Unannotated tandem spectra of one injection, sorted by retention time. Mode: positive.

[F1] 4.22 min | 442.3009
ProductMz	relative abundance
89.056	41
133.085	31
143.105	1000
144.110	63
154.986	34
177.109	61
179.014	30
199.896	42
200.994	37
220.022	31
241.152	60
243.942	47
297.803	38
302.871	36
327.076	43
328.179	32
362.976	35
385.185	31
386.118	34
425.280	179
426.283	48
442.298	216

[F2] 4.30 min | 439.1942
ProductMz	relative abundance
79.054	94
110.102	86
125.059	65
133.088	102
140.997	78
155.101	151
156.927	78
160.117	78
161.095	81
161.131	65
207.052	81
254.139	78
319.155	117
320.153	73
323.192	70
377.161	109
379.134	89
379.179	125
415.267	112
432.956	86
437.180	73
439.199	1000

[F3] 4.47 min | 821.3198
ProductMz	relative abundance
87.042	89
89.057	99
133.088	96
149.126	113
187.021	103
221.152	119
280.115	86
313.959	122
327.215	103
359.079	96
370.141	89
563.290	103
645.328	116
670.377	89
671.295	99
745.339	136
778.131	106
800.349	103
817.360	109
818.392	116
819.435	113
821.318	1000

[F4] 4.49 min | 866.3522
ProductMz	relative abundance
127.080	143
149.023	148
171.136	164
190.115	148
220.979	175
253.197	185
313.044	175
315.850	191
413.169	153
422.087	180
425.188	153
444.688	148
446.340	169
461.206	169
777.419	201
824.308	175
848.983	191
863.410	201
863.463	175
863.576	148
864.455	159
866.348	1000

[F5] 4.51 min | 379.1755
ProductMz	relative abundance
81.068	66
132.093	115
159.009	97
212.145	73
227.194	81
242.922	76
255.233	66
256.088	84
267.055	66
274.056	81
315.139	81
319.146	126
334.031	89
337.205	68
339.224	79
347.048	68
361.282	168
363.049	73
371.691	71
376.240	73
377.185	71
379.171	1000

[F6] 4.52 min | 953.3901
ProductMz	relative abundance
157.103	80
193.052	107
323.021	83
368.816	114
386.086	86
427.121	76
429.113	159
430.123	194
431.118	76
472.204	97
509.181	80
591.886	100
614.693	80
622.030	152
668.162	114
692.942	93
796.555	80
820.319	100
842.965	100
949.446	194
950.451	83
953.404	1000

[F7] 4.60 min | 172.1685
ProductMz	relative abundance
150.942	58
172.168	1000

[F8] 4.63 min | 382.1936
ProductMz	relative abundance
87.042	92
118.999	103
119.082	127
121.100	610
135.115	86
139.116	212
140.992	106
161.129	216
168.164	164
228.040	79
248.914	92
261.150	305
264.206	92
267.099	92
306.337	113
321.165	462
323.146	123
323.183	103
362.283	89
365.231	92
374.811	151
382.191	1000

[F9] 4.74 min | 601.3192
ProductMz	relative abundance
80.947	44
144.078	47
158.101	56
170.123	55
201.138	50
209.188	47
235.064	78
261.101	44
303.167	68
305.158	71
339.185	55
355.248	76
368.909	76
449.668	58
455.730	46
486.227	44
536.027	74
547.482	46
553.036	65
589.853	65
599.266	81
601.318	1000

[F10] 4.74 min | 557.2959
ProductMz	relative abundance
79.054	57
82.075	60
133.090	79
161.009	70
161.080	59
201.111	57
213.167	59
233.127	60
236.090	62
245.241	64
247.090	62
282.812	71
335.027	60
337.161	104
357.136	59
413.175	60
435.216	60
537.263	57
554.256	114
554.333	93
555.292	93
557.295	1000

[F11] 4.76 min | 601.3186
ProductMz	relative abundance
82.073	78
93.069	60
103.068	92
105.071	73
117.054	71
124.075	85
148.017	64
158.104	67
187.003	87
187.095	60
248.222	92
280.317	76
285.164	80
286.068	62
299.198	83
317.702	78
355.235	60
367.243	60
375.938	85
391.128	76
552.286	60
601.319	1000

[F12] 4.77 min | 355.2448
ProductMz	relative abundance
102.037	77
113.024	94
163.029	57
195.122	65
205.009	60
259.043	80
262.167	65
263.127	45
267.168	45
268.117	68
290.204	71
299.179	114
315.160	80
321.187	97
330.142	80
332.395	74
332.843	74
353.099	108
353.154	68
355.240	1000

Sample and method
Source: Homo sapiens
Acquired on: maXis impact HD
Study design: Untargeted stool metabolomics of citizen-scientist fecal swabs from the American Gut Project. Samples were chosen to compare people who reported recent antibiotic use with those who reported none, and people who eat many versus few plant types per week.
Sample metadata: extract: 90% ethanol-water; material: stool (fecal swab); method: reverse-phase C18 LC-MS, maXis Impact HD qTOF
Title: American Gut Phase 1 - Metabolomics
